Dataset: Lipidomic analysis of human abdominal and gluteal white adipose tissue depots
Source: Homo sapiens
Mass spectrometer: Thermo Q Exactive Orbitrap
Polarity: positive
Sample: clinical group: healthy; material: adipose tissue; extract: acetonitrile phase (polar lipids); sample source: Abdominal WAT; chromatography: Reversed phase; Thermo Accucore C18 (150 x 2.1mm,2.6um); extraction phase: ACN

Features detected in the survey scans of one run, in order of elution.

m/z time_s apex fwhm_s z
744.591 660 3.3e7 16 1
726.544 660 8.9e6 16 1
748.526 660 1.3e6 16 1
700.529 663 3.6e7 13 1
722.511 663 5.4e6 11 -
768.555 663 2.1e6 11 -
744.496 663 1.6e6 11 1
756.592 666 4.0e6 16 1
738.545 668 3.1e6 16 1
795.574 668 2.5e6 19 2
792.555 668 1.4e6 11 1
730.575 668 1.1e6 19 1
785.086 668 8.4e5 16 -
760.587 671 5.3e8 16 1
782.567 671 7.5e7 16 1
850.555 671 9.5e6 19 1
783.069 671 6.7e6 13 1
798.541 671 4.8e6 16 1
771.575 671 2.3e6 11 2
796.620 671 1.9e6 21 1
867.546 671 1.9e6 19 1
918.542 671 1.3e6 19 1
840.526 671 1.1e6 19 1
816.558 671 7.1e5 13 2
810.601 674 6.9e7 19 1
836.616 674 3.2e6 32 1
807.575 674 1.9e6 16 2
770.061 674 1.6e6 13 1
900.571 674 1.2e6 16 1
848.558 674 7.5e5 13 1
734.571 676 7.8e7 19 1
756.553 676 1.1e7 21 1
832.583 676 9.3e6 16 1
537.396 676 6.9e6 16 1
532.441 676 5.9e6 13 1
515.414 676 1.9e6 13 -
824.537 676 1.5e6 13 1
553.370 676 1.1e6 13 1
772.524 676 1.1e6 19 1
560.472 679 1.2e6 16 1
560.502 682 2.1e6 11 1
538.520 682 1.9e6 11 1
520.510 682 7.3e5 11 1
731.608 684 2.1e7 16 1
744.555 684 6.8e6 13 1
753.589 684 2.8e6 16 1
746.569 684 2.4e6 19 1
766.536 684 1.2e6 13 1
714.545 687 1.9e6 16 1
782.603 687 7.3e5 16 1
718.540 690 1.6e7 13 1
757.624 690 4.8e6 16 1
738.544 690 2.4e6 16 1
740.522 690 2.2e6 16 1
786.542 690 1.6e6 16 1
786.678 690 1.5e6 19 1
779.606 690 8.9e5 16 1
786.662 690 8.5e5 21 1
809.651 690 7.2e5 32 -
762.503 690 7.1e5 13 1
786.602 692 2.3e8 16 1
808.583 692 4.2e7 16 1
768.555 692 2.9e7 13 1
876.571 692 4.5e6 16 1
790.535 692 3.9e6 13 1
809.084 692 2.3e6 13 1
824.558 692 2.3e6 13 1
812.517 692 1.3e6 13 1
893.562 692 1.0e6 16 1
797.588 692 8.9e5 16 2
748.587 698 4.5e6 21 1
752.560 703 5.4e6 13 1
774.545 703 8.6e5 13 1
744.557 708 1.3e7 13 1
776.560 708 3.3e6 11 1
766.537 708 2.0e6 13 1
714.545 708 1.3e6 13 -
848.273 708 9.4e5 11 1
788.520 708 7.6e5 13 1
812.617 711 1.4e7 19 1
834.599 711 1.8e6 19 1
744.591 714 4.6e7 19 1
794.606 714 7.7e6 21 1
766.573 714 5.7e6 27 1
816.591 714 8.2e5 19 1
537.537 716 9.5e6 16 1
684.205 716 8.3e6 13 1
774.601 716 6.0e6 21 1
559.519 716 5.0e6 16 1
582.594 716 1.7e6 16 1
718.576 722 7.5e6 21 1
733.623 722 7.2e5 19 1
772.621 727 6.2e6 24 1
770.571 727 1.8e6 13 1
740.559 730 1.1e6 24 1
752.561 732 3.5e7 13 1
702.545 732 1.6e7 13 1
746.607 732 1.5e7 21 1
774.542 732 5.9e6 13 1
768.589 732 3.5e6 16 1
792.589 732 3.2e6 13 1
724.527 732 2.7e6 13 1
679.433 732 2.4e6 11 1
589.482 732 1.9e6 11 1
745.624 732 1.3e6 13 -
818.598 732 9.4e5 19 1
724.491 732 6.5e5 11 1
717.388 732 6.4e5 11 1
770.607 735 1.5e7 21 1
796.622 735 4.2e6 27 1
778.576 735 3.4e6 13 1
796.524 735 2.1e6 13 1
838.633 735 1.5e6 16 1
563.466 735 1.1e6 11 1
864.511 735 7.1e5 13 1
758.607 738 1.2e6 43 1
800.617 738 1.2e6 21 1
641.513 740 8.1e5 13 1
720.592 743 4.3e6 24 1
636.558 743 9.1e5 13 1
624.238 748 7.0e6 13 1
814.633 748 2.2e6 48 1
615.498 748 1.8e6 11 1
610.542 748 1.3e6 13 1
796.586 748 1.1e6 13 1
728.561 751 2.0e7 14 1
750.542 751 3.5e6 14 1
772.523 751 1.4e6 14 1
436.343 751 1.1e6 321 1
605.477 751 6.5e5 24 1
939.764 754 7.3e5 11 1
811.669 757 1.2e7 24 1
833.651 757 1.7e6 22 1
716.560 757 8.4e5 16 -
788.617 762 8.5e7 22 1
810.598 762 1.1e7 19 1
942.696 762 1.5e6 13 1
878.586 762 1.3e6 19 1
762.602 770 1.0e7 21 1
754.576 770 3.2e6 16 1
759.639 775 1.5e7 16 1
781.621 775 2.0e6 13 1
785.588 775 1.5e6 19 -
746.572 778 1.1e7 13 1
785.655 778 1.1e7 24 1
768.553 778 2.0e6 13 1
807.636 778 1.6e6 16 1
790.534 778 7.9e5 13 1
716.560 778 7.8e5 16 1
918.696 781 7.9e5 13 1
758.224 789 7.1e6 14 1
548.505 789 4.9e6 16 1
569.435 789 3.1e6 16 1
553.461 789 9.5e5 16 1
576.536 789 8.0e5 16 1
780.592 791 3.1e6 14 1
802.574 791 6.2e5 14 1
772.623 808 4.3e6 25 1
565.568 811 1.2e7 14 1
587.550 811 7.7e6 14 1
610.626 811 1.9e6 14 1
638.574 813 6.3e5 14 1
972.736 816 7.3e5 11 1
617.513 819 1.4e6 14 1
780.592 819 1.0e6 14 1
612.558 819 7.8e5 14 1
730.576 821 7.4e6 14 1
773.655 821 3.5e6 22 1
752.558 821 1.6e6 14 1
774.541 821 7.7e5 14 1
799.671 824 4.1e6 25 1
698.257 827 9.1e6 14 1
774.637 830 1.2e6 24 1
813.686 838 3.7e7 19 1
835.668 838 4.8e6 16 1
748.623 838 8.7e5 24 1
970.729 846 8.6e5 13 1
816.649 851 6.3e5 30 1
827.702 857 9.5e5 41 1
832.242 859 2.7e6 14 1
429.241 862 6.8e5 929 1
787.670 865 3.6e7 19 1
647.460 865 2.1e7 13 1
809.652 865 5.0e6 19 1
877.640 865 6.8e5 19 1
772.276 895 5.8e6 14 1
593.600 905 3.2e6 16 1
615.582 905 2.3e6 16 1
801.686 908 8.8e6 22 1
823.668 908 9.3e5 22 1
906.262 919 9.5e5 13 1
815.702 949 1.7e7 24 1
837.684 949 2.1e6 24 1
846.294 957 3.7e6 13 1
920.314 1013 2.4e6 14 1
721.579 1032 1.2e6 16 1
699.597 1032 9.8e5 16 1
995.333 1062 1.7e6 13 1
994.332 1062 1.6e6 13 -
1068.352 1107 8.4e5 13 1
818.725 1118 1.2e6 19 1
766.694 1118 1.1e6 19 1
823.680 1118 1.0e6 19 1
771.649 1118 9.5e5 19 1
792.709 1123 1.1e6 29 1
797.665 1126 1.0e6 29 1
820.741 1179 2.8e6 30 1
825.696 1179 2.2e6 30 1
846.756 1184 4.0e6 16 1
851.711 1184 3.2e6 16 1
794.725 1184 2.9e6 16 1
799.680 1184 2.1e6 16 1
898.787 1184 2.1e6 16 1
903.742 1184 1.6e6 16 1
705.584 1184 1.5e6 16 1
700.628 1184 8.5e5 16 1
872.772 1192 2.6e6 32 1
877.727 1192 2.1e6 32 1
768.709 1195 9.5e5 16 1
773.664 1195 7.6e5 16 1
900.803 1240 6.4e6 13 1
905.758 1240 4.3e6 16 1
921.732 1240 7.8e5 16 1
848.772 1243 8.2e6 16 1
853.727 1243 5.7e6 16 1
869.700 1243 9.7e5 16 1
874.787 1248 1.4e7 14 1
879.742 1248 8.9e6 16 1
895.716 1248 1.7e6 14 1
822.756 1251 6.2e6 14 1
827.711 1251 4.3e6 14 1
735.540 1257 9.6e5 14 1
796.740 1265 1.5e6 16 1
801.696 1265 1.2e6 16 1
862.788 1273 6.4e5 19 1
902.819 1294 7.0e6 13 1
907.774 1294 5.4e6 13 1
923.748 1294 9.1e5 13 1
876.803 1305 1.9e7 13 1
881.758 1305 1.3e7 13 1
897.732 1305 2.1e6 13 1
850.788 1318 6.0e6 14 1
855.743 1318 4.5e6 14 1
871.716 1318 6.8e5 14 1
824.772 1332 1.0e6 19 1
829.727 1332 7.5e5 16 1
904.835 1369 1.8e6 13 1
909.790 1369 1.6e6 13 1
878.819 1380 1.6e6 13 1
883.775 1380 1.4e6 13 1
548.505 1622 7.1e5 393 -
395.364 1624 7.4e5 1267 -
313.144 1651 1.1e6 807 -
418.244 1667 1.1e6 981 -
251.047 1667 6.2e5 863 -
446.276 1680 1.2e6 930 1
369.126 1685 6.8e5 844 1
327.079 1691 1.2e6 807 -
327.009 1693 1.3e6 780 -
279.160 1791 1.3e6 807 -
329.006 1837 1.2e6 753 -
393.299 1906 8.8e5 1205 -
488.874 1911 1.4e6 276 -
352.898 1927 1.2e6 582 -
413.267 1935 7.7e6 1024 -
441.299 1943 6.9e5 708 -
414.271 1946 2.1e6 973 -
420.886 1946 1.8e6 308 1
335.126 1948 1.6e6 711 -
301.142 1951 2.0e6 1008 1
312.363 1951 6.2e5 1315 -
304.300 1954 1.4e6 627 1
556.861 1954 1.1e6 250 -
624.849 1954 9.6e5 236 -
692.836 1954 9.3e5 199 -
447.905 1954 8.0e5 199 -
760.824 1954 7.6e5 149 -
515.893 1954 6.3e5 146 -
270.978 1956 7.3e5 173 -
451.231 1956 6.8e5 199 1
423.200 1956 6.6e5 244 1
828.811 1956 6.2e5 122 1
430.915 1959 2.4e7 11 1
362.927 1959 1.6e7 13 1
498.902 1959 1.6e7 11 1
566.890 1959 1.3e7 11 1
634.877 1959 1.0e7 11 1
702.865 1959 9.2e6 11 1
770.852 1959 7.6e6 11 1
838.839 1959 5.9e6 11 1
906.827 1959 4.4e6 11 1
974.815 1959 3.4e6 11 1
294.939 1959 2.9e6 13 -
1042.802 1959 2.4e6 11 1
1110.790 1959 1.8e6 11 1
804.846 1959 1.5e6 11 -
736.858 1959 1.4e6 11 -
446.889 1959 1.4e6 11 -
872.833 1959 1.1e6 11 -
256.963 1959 1.0e6 16 -
1178.778 1959 1.0e6 11 -
940.821 1959 9.8e5 11 -
378.901 1959 9.1e5 13 -
514.876 1959 7.8e5 13 -
273.168 1959 7.6e5 21 -
1008.809 1959 6.7e5 11 -
582.864 1959 6.7e5 11 -
668.871 1959 6.7e5 11 -
300.896 1962 1.6e6 13 -
368.883 1962 1.3e6 16 -
436.871 1962 1.2e6 16 -
504.859 1962 1.0e6 16 -
572.847 1962 8.6e5 16 -
640.834 1962 7.1e5 16 -
